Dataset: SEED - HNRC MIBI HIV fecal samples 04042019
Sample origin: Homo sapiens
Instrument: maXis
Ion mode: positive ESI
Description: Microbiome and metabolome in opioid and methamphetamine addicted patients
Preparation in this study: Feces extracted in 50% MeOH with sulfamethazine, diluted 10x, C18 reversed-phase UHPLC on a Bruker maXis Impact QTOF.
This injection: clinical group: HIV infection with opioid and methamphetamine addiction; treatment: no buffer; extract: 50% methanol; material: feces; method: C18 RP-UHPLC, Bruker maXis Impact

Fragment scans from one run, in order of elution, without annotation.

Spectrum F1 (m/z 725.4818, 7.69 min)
(722.4983, 7)
(725.4816, 1000)

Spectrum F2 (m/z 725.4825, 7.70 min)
(722.5038, 9)
(725.4821, 1000)

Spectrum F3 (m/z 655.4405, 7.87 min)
(325.2063, 57)
(621.4039, 40)
(655.4382, 1000)

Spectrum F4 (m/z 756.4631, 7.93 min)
(89.0601, 70)
(554.3344, 167)
(555.3348, 56)
(756.4589, 1000)

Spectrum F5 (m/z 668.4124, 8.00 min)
(89.0584, 16)
(185.9900, 22)
(555.3358, 22)
(594.0270, 14)
(668.4116, 1000)

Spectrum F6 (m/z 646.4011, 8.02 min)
(89.0588, 26)
(581.3685, 15)
(644.0083, 30)
(646.3975, 1000)

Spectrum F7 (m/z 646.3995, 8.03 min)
(644.0403, 23)
(646.3965, 1000)

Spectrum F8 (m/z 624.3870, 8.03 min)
(475.9922, 27)
(477.9881, 46)
(540.0059, 111)
(558.0162, 37)
(622.0289, 1000)
(624.3845, 76)

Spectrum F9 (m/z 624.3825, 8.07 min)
(393.9709, 25)
(475.9949, 23)
(477.9886, 35)
(540.0059, 127)
(558.0173, 38)
(622.0287, 1000)

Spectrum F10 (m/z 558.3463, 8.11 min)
(185.9883, 55)
(556.3397, 44)
(558.3439, 1000)

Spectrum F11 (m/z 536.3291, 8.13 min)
(120.9647, 131)
(142.0262, 264)
(164.0067, 195)
(200.9499, 61)
(282.2822, 125)
(534.3699, 86)
(536.3315, 1000)

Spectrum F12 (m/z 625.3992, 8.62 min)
(331.9531, 22)
(393.9712, 28)
(455.9878, 33)
(475.9944, 26)
(477.9892, 48)
(540.0072, 115)
(541.0096, 23)
(558.0144, 32)
(622.0292, 1000)
(623.0317, 257)
(625.3958, 44)

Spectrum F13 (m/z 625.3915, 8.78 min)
(393.9702, 29)
(455.9892, 23)
(475.9952, 26)
(477.9888, 51)
(540.0055, 116)
(541.0069, 26)
(558.0168, 48)
(622.0286, 1000)
(623.0319, 244)
(625.3941, 41)

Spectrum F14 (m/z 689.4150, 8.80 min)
(268.2751, 29)
(281.2461, 43)
(329.2419, 192)
(330.2458, 58)
(355.2589, 17)
(357.2770, 29)
(381.2945, 30)
(546.4897, 21)
(547.4897, 20)
(633.1548, 18)
(644.4637, 18)
(686.4479, 66)
(686.9526, 30)
(689.4164, 1000)

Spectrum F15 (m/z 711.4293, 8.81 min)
(140.0683, 178)
(284.8193, 161)
(321.2386, 312)
(339.2513, 1000)
(343.1937, 140)
(353.2638, 284)
(361.2010, 254)
(381.2974, 344)
(397.2724, 180)
(568.5228, 193)
(709.4902, 292)
(711.4257, 276)

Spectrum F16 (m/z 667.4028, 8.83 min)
(242.8486, 27)
(277.2206, 24)
(312.2935, 32)
(313.2950, 26)
(326.3065, 59)
(506.4892, 44)
(522.4939, 42)
(523.4924, 185)
(524.5032, 495)
(525.5071, 194)
(526.5046, 49)
(664.4294, 60)
(664.9431, 27)
(667.4036, 1000)

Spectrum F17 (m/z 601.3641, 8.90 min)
(120.9642, 27)
(164.0066, 21)
(233.1884, 25)
(601.3619, 1000)

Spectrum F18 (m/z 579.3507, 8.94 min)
(184.8903, 20)
(579.3494, 1000)

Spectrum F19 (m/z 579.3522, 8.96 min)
(149.1308, 115)
(184.8878, 116)
(579.3488, 1000)

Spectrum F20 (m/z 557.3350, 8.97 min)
(80.9471, 43)
(184.8869, 63)
(557.3353, 1000)

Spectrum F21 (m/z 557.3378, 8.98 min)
(164.0072, 52)
(184.8871, 185)
(185.8875, 59)
(242.8510, 70)
(342.7673, 70)
(557.3398, 1000)

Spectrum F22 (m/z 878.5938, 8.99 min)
(254.2086, 19)
(554.5080, 12)
(878.5980, 1000)

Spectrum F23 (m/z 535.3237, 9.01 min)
(128.9545, 106)
(142.0267, 363)
(147.1160, 138)
(175.1467, 120)
(184.8863, 252)
(281.2992, 112)
(282.2790, 405)
(309.2768, 129)
(346.7887, 207)
(397.3819, 296)
(495.2976, 640)
(535.3258, 1000)

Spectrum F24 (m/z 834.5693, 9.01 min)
(400.7300, 8)
(831.5643, 9)
(834.5718, 1000)

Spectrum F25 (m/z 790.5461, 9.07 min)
(184.0718, 14)
(790.5452, 1000)

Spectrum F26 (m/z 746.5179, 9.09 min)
(746.3969, 12)
(746.5195, 1000)

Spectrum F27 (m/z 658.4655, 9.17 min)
(135.1165, 8)
(184.8945, 11)
(254.2140, 12)
(284.8166, 8)
(357.2769, 10)
(405.2639, 16)
(452.2977, 9)
(599.4647, 10)
(658.4651, 1000)

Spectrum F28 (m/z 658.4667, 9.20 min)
(184.8854, 50)
(242.8499, 37)
(357.2794, 61)
(399.2831, 42)
(614.4498, 49)
(615.4700, 36)
(658.4652, 1000)

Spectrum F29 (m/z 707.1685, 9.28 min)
(73.0459, 19)
(223.0636, 20)
(268.9930, 18)
(282.2876, 34)
(283.0494, 21)
(285.0109, 21)
(299.0629, 22)
(355.0712, 27)
(356.0671, 39)
(357.0726, 36)
(359.0293, 21)
(361.0245, 25)
(427.3190, 23)
(707.1681, 1000)

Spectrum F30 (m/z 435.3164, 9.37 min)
(86.0963, 46)
(112.0760, 61)
(144.1006, 480)
(145.0894, 47)
(167.0714, 85)
(168.0803, 1000)
(169.0870, 375)
(170.0928, 124)
(171.1010, 44)
(240.2655, 73)
(308.3307, 174)
(309.3343, 89)
(335.1962, 83)
(380.3609, 45)

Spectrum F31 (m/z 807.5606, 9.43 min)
(227.1988, 16)
(284.8179, 7)
(546.4878, 16)
(807.5618, 1000)

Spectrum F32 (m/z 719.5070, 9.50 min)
(252.2688, 33)
(264.2677, 100)
(265.2709, 23)
(282.2843, 16)
(415.3107, 6)
(469.2773, 5)
(506.4903, 9)
(518.4935, 30)
(519.4968, 12)
(520.5051, 6)
(536.5037, 20)
(537.5085, 18)
(698.5511, 7)
(719.5089, 1000)

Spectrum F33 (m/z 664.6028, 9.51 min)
(158.0805, 19)
(284.8148, 20)
(382.3468, 41)
(414.3018, 76)
(499.2813, 30)
(625.4178, 27)
(662.4540, 24)
(662.5887, 384)
(664.6013, 1000)

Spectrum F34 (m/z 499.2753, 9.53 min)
(162.9062, 44)
(182.8927, 39)
(184.8872, 103)
(284.8088, 54)
(332.0923, 50)
(497.2795, 50)
(497.3556, 88)
(499.2752, 1000)

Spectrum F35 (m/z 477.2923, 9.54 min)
(80.9461, 77)
(82.9447, 65)
(147.1152, 68)
(184.8878, 203)
(251.0470, 60)
(253.0421, 1000)
(254.0449, 99)
(307.1085, 59)
(309.1043, 656)
(365.1702, 213)

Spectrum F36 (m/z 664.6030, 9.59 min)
(284.8122, 15)
(380.3310, 36)
(382.3483, 64)
(383.3429, 24)
(625.4232, 34)
(626.4171, 22)
(661.4719, 12)
(662.5892, 506)
(664.6041, 1000)

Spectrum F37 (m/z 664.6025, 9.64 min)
(284.8165, 18)
(380.3355, 34)
(382.3523, 46)
(383.3491, 11)
(469.3221, 32)
(470.3359, 12)
(625.4211, 76)
(626.4235, 46)
(627.4159, 17)
(661.4767, 17)
(662.5263, 24)
(662.5895, 390)
(664.6019, 1000)

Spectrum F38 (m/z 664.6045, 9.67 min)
(284.8139, 23)
(324.2028, 14)
(340.2725, 15)
(380.3343, 19)
(382.3465, 64)
(383.3551, 16)
(414.2974, 32)
(625.4201, 132)
(626.4146, 42)
(661.5076, 16)
(662.4498, 15)
(662.5893, 542)
(664.6025, 1000)

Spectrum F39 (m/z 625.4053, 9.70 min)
(393.9705, 22)
(475.9937, 30)
(477.9903, 41)
(540.0067, 110)
(541.0080, 24)
(558.0140, 33)
(622.0293, 1000)
(623.0311, 247)

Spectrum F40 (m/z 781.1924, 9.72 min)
(281.0525, 26)
(282.0471, 24)
(355.0705, 40)
(356.0703, 60)
(357.0692, 47)
(358.0648, 23)
(359.0283, 29)
(371.0961, 18)
(373.0990, 19)
(431.0893, 25)
(524.5038, 42)
(625.4157, 37)
(626.4186, 21)
(781.1873, 1000)

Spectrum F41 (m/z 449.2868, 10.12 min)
(144.1006, 104)
(164.9256, 43)
(168.0803, 333)
(169.0854, 109)
(184.8866, 74)
(185.8932, 41)
(187.0347, 188)
(449.2869, 1000)

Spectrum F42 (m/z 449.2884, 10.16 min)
(80.9482, 82)
(90.9775, 52)
(135.0797, 54)
(140.0721, 68)
(184.8896, 69)
(187.0358, 212)
(449.2875, 1000)

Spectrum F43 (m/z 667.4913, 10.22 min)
(201.1638, 22)
(215.1770, 46)
(227.1790, 24)
(321.2527, 26)
(339.2650, 66)
(414.3004, 124)
(415.3068, 23)
(664.4448, 23)
(664.6038, 117)
(665.5023, 20)
(665.6127, 63)
(667.4901, 1000)

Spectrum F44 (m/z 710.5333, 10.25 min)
(158.0810, 93)
(161.1307, 73)
(211.1490, 97)
(215.1788, 93)
(229.1555, 77)
(304.1909, 87)
(321.2558, 140)
(339.2661, 385)
(414.2973, 965)
(415.3014, 136)
(683.4945, 117)
(707.1639, 98)
(708.1691, 79)
(710.5353, 1000)

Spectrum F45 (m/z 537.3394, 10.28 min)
(184.8919, 21)
(256.2588, 29)
(281.2993, 20)
(282.2781, 151)
(283.2809, 29)
(299.3032, 25)
(318.7937, 30)
(363.7993, 28)
(500.2773, 27)
(537.3389, 1000)

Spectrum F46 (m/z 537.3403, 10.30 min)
(115.9622, 25)
(282.2771, 163)
(299.3023, 36)
(499.2777, 18)
(535.2786, 19)
(537.3404, 1000)

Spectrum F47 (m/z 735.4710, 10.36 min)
(80.9471, 166)
(345.2368, 21)
(417.2345, 25)
(419.2566, 88)
(677.5135, 154)
(678.5120, 90)
(699.4937, 1000)
(700.4958, 481)
(701.5049, 105)
(702.4957, 21)
(703.5225, 26)
(733.5383, 29)
(735.4753, 32)

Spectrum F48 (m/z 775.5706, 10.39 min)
(355.0684, 78)
(356.0826, 47)
(420.2610, 51)
(704.5312, 44)
(772.5628, 124)
(773.5778, 99)
(775.5717, 1000)

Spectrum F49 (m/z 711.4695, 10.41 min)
(80.9481, 73)
(283.2621, 99)
(309.2586, 127)
(355.2665, 63)
(397.2712, 157)
(414.2958, 66)
(419.2535, 1000)
(420.2535, 324)
(653.5115, 310)
(654.5161, 229)
(675.4880, 410)
(676.4919, 243)
(677.5026, 62)
(709.1630, 64)

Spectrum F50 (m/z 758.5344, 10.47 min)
(340.1642, 56)
(416.3142, 73)
(419.2512, 251)
(420.2567, 73)
(699.4918, 442)
(700.4996, 283)
(701.5027, 217)
(702.5066, 60)
(756.4921, 122)
(758.5450, 1000)

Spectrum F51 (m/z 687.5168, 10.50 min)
(355.2569, 55)
(449.2875, 109)
(667.4636, 61)
(668.1221, 81)
(684.5215, 271)
(685.4367, 252)
(685.5368, 223)
(687.5214, 1000)

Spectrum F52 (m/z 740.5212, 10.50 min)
(419.2544, 348)
(420.2561, 83)
(460.2787, 250)
(461.2909, 51)
(673.4814, 253)
(674.4832, 93)
(679.5233, 121)
(680.5250, 77)
(699.4938, 419)
(700.4960, 185)
(701.5076, 355)
(702.5084, 113)
(738.5618, 118)
(740.5203, 1000)

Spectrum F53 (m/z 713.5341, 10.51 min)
(80.9478, 15)
(419.2533, 9)
(651.4918, 20)
(652.4985, 26)
(673.4757, 133)
(674.4826, 121)
(675.4890, 57)
(711.4542, 9)
(711.8115, 17)
(713.5333, 1000)

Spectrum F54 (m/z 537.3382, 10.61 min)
(90.9771, 26)
(216.9185, 25)
(242.9297, 18)
(252.2666, 57)
(264.2681, 147)
(265.2684, 29)
(281.2966, 18)
(282.2766, 112)
(283.2829, 25)
(299.3055, 18)
(355.0717, 20)
(381.7984, 23)
(499.2690, 17)
(537.3412, 1000)

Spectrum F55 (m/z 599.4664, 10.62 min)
(158.9640, 80)
(226.9533, 68)
(245.1603, 44)
(309.2585, 52)
(355.2665, 70)
(597.5013, 44)
(599.4650, 1000)

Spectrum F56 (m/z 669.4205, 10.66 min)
(158.9632, 31)
(216.9172, 31)
(226.9489, 37)
(382.3491, 41)
(665.6041, 24)
(666.6177, 314)
(667.4695, 36)
(667.6212, 229)
(669.4185, 1000)

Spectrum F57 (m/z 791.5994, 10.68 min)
(187.0339, 13)
(188.0363, 16)
(216.9194, 19)
(226.9517, 11)
(537.3395, 13)
(788.6090, 14)
(789.5190, 11)
(789.6082, 11)
(791.6024, 1000)

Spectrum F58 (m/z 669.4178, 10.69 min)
(90.9761, 21)
(216.9250, 21)
(226.9498, 49)
(382.3480, 45)
(665.6085, 25)
(666.6182, 352)
(667.6206, 165)
(669.4183, 1000)

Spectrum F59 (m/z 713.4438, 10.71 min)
(414.2961, 60)
(713.4434, 1000)

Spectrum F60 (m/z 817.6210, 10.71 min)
(226.9480, 30)
(760.5491, 199)
(761.5544, 89)
(762.5443, 26)
(817.6167, 1000)

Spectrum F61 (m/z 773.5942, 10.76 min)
(216.9185, 11)
(355.0681, 11)
(654.5219, 16)
(702.5126, 67)
(703.5150, 11)
(733.4509, 10)
(734.4537, 25)
(735.4531, 15)
(770.4944, 14)
(773.5916, 1000)

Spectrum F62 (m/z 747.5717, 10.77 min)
(419.2575, 50)
(541.4125, 38)
(542.4246, 40)
(676.4979, 81)
(687.4897, 28)
(701.5113, 1000)
(702.5128, 464)
(703.5193, 106)
(744.4838, 32)
(745.4798, 32)
(747.5782, 175)

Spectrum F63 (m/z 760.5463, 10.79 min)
(327.2304, 13)
(419.2648, 36)
(476.2755, 129)
(477.2782, 35)
(701.5117, 266)
(702.5152, 96)
(703.5098, 33)
(757.4690, 224)
(758.4747, 142)
(760.5455, 1000)

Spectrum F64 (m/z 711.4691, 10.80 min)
(80.9468, 200)
(229.1595, 78)
(229.1944, 106)
(321.2579, 95)
(339.2695, 224)
(414.2996, 480)
(419.2534, 72)
(653.5110, 329)
(654.5133, 99)
(675.4967, 1000)
(676.4971, 483)
(677.5026, 65)
(708.1562, 87)
(711.4705, 179)

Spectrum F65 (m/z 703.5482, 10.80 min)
(327.2249, 18)
(417.2390, 14)
(419.2554, 118)
(420.2530, 43)
(449.2867, 49)
(701.5086, 538)
(703.5478, 1000)

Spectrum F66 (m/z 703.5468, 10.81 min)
(327.2254, 33)
(401.2473, 20)
(419.2538, 385)
(420.2554, 94)
(449.2902, 46)
(701.5080, 1000)
(703.5482, 789)

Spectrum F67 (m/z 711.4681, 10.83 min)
(80.9474, 164)
(413.1903, 33)
(419.2520, 93)
(653.5148, 231)
(654.5143, 101)
(655.5113, 42)
(675.4952, 1000)
(676.4965, 485)
(677.5035, 120)
(708.1627, 34)
(709.1684, 43)
(711.4697, 88)

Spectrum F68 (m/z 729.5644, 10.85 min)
(675.4897, 87)
(676.4971, 37)
(685.4361, 1000)
(686.4402, 604)
(687.4467, 122)
(706.1475, 28)
(706.4752, 34)
(706.7858, 25)
(727.5292, 35)
(729.5675, 693)

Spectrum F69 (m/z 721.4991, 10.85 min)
(419.2515, 62)
(653.5383, 22)
(663.4534, 25)
(675.4952, 250)
(676.4946, 188)
(677.5021, 40)
(685.4357, 1000)
(686.4417, 90)
(721.4983, 28)

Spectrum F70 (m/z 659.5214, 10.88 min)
(357.2828, 24)
(383.1397, 32)
(405.2619, 103)
(439.2036, 175)
(440.2059, 31)
(495.2665, 729)
(496.2700, 149)
(551.3297, 435)
(552.3345, 105)
(588.5431, 19)
(601.4742, 32)
(607.3898, 266)
(608.3965, 38)
(659.5240, 1000)

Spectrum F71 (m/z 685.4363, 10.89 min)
(685.4363, 1000)
(685.5384, 25)

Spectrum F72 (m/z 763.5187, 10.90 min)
(98.0698, 23)
(101.0704, 1000)
(102.0740, 37)
(419.2549, 42)
(701.5057, 137)
(702.5173, 101)
(703.5208, 25)
(706.4868, 45)
(706.8159, 24)
(760.5799, 69)
(761.4735, 29)
(761.5965, 39)

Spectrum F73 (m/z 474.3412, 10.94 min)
(177.0794, 6)
(182.0358, 5)
(208.0415, 118)
(209.0501, 59)
(210.0512, 11)
(471.3396, 10)
(472.3386, 6)
(474.3400, 1000)

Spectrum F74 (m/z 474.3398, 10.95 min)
(208.0419, 130)
(209.0478, 75)
(210.0519, 13)
(471.3311, 6)
(474.3398, 1000)

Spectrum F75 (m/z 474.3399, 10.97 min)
(208.0418, 138)
(209.0484, 80)
(210.0426, 12)
(474.3397, 1000)

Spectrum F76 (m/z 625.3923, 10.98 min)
(393.9713, 41)
(455.9849, 41)
(475.9907, 37)
(477.9848, 42)
(540.0069, 96)
(541.0093, 29)
(558.0132, 32)
(622.0282, 1000)
(623.0298, 260)
(625.3917, 547)

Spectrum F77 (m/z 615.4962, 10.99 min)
(276.1077, 61)
(315.1227, 39)
(361.2346, 151)
(362.2419, 38)
(370.1792, 81)
(371.1902, 76)
(612.5751, 36)
(615.4971, 1000)

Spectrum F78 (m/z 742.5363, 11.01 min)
(460.2798, 189)
(461.2826, 28)
(462.2860, 14)
(701.5039, 17)
(740.1702, 11)
(740.4941, 10)
(742.5358, 1000)

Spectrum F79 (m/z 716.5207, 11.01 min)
(409.2648, 13)
(438.7931, 6)
(460.2786, 262)
(461.2387, 8)
(461.2827, 60)
(462.2934, 9)
(713.3491, 17)
(713.4448, 236)
(714.3729, 8)
(714.4467, 77)
(716.5198, 1000)

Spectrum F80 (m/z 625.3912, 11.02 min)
(287.1974, 56)
(413.9735, 21)
(415.9785, 25)
(455.9852, 35)
(477.9854, 38)
(540.0048, 115)
(541.0050, 27)
(555.4354, 39)
(558.0218, 25)
(622.0281, 1000)
(623.0343, 269)
(625.3918, 535)

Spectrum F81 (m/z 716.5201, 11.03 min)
(438.7871, 10)
(460.2009, 9)
(460.2810, 290)
(461.2820, 75)
(462.2838, 12)
(467.3116, 8)
(713.4449, 207)
(714.3879, 12)
(714.4498, 108)
(716.5214, 1000)

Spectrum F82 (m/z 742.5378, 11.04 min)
(287.1931, 30)
(460.2802, 264)
(461.2876, 55)
(615.4979, 144)
(616.4958, 69)
(679.5359, 60)
(701.5094, 861)
(702.5197, 208)
(703.5134, 188)
(704.5341, 30)
(740.1697, 53)
(740.4981, 76)
(740.8446, 44)
(742.5382, 1000)

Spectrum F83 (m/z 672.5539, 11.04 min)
(145.0979, 34)
(187.1482, 40)
(227.1796, 48)
(241.1880, 32)
(252.1579, 33)
(254.1755, 41)
(323.2737, 131)
(324.2719, 47)
(341.2856, 170)
(342.2889, 56)
(416.3157, 416)
(417.3203, 99)
(669.4189, 1000)
(670.4194, 487)

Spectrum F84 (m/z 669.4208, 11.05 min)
(80.9476, 19)
(216.9205, 20)
(287.1886, 30)
(323.2676, 44)
(341.2838, 102)
(416.3175, 159)
(417.3212, 39)
(555.4317, 21)
(666.6186, 250)
(667.5496, 19)
(667.6216, 197)
(669.4181, 1000)

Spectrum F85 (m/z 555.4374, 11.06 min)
(90.9767, 29)
(226.9479, 38)
(281.0448, 26)
(287.1956, 1000)
(288.1991, 187)
(296.2945, 38)
(301.2111, 49)
(302.2148, 30)
(313.2101, 70)
(552.6448, 36)
(553.2995, 27)
(555.4366, 195)

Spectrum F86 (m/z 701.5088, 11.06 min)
(109.0999, 40)
(149.1307, 39)
(158.9657, 39)
(163.1452, 69)
(252.1604, 38)
(254.1723, 59)
(323.2719, 170)
(324.2723, 88)
(341.2823, 243)
(342.2833, 79)
(416.3170, 482)
(417.3174, 190)
(641.5037, 112)
(701.5117, 1000)

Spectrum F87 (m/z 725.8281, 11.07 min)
(216.9233, 39)
(287.2008, 30)
(555.4295, 23)
(685.4341, 269)
(686.4485, 99)
(687.4397, 27)
(725.8298, 1000)

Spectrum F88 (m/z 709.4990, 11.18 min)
(90.9759, 44)
(218.9183, 40)
(226.9566, 66)
(641.5119, 1000)
(642.5153, 425)
(643.5105, 133)
(707.1653, 128)

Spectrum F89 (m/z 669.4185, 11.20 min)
(90.9776, 34)
(216.9181, 24)
(226.9496, 85)
(602.5507, 31)
(666.6134, 347)
(667.3947, 30)
(667.5436, 77)
(667.6221, 135)
(669.4160, 1000)

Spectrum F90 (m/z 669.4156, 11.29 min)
(158.9628, 86)
(216.9188, 37)
(226.9483, 90)
(382.3505, 42)
(603.4990, 41)
(666.6137, 307)
(667.6240, 126)
(669.4186, 1000)

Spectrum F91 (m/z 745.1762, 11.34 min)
(559.5159, 49)
(683.5033, 48)
(684.5020, 35)
(743.5833, 26)
(745.1780, 1000)
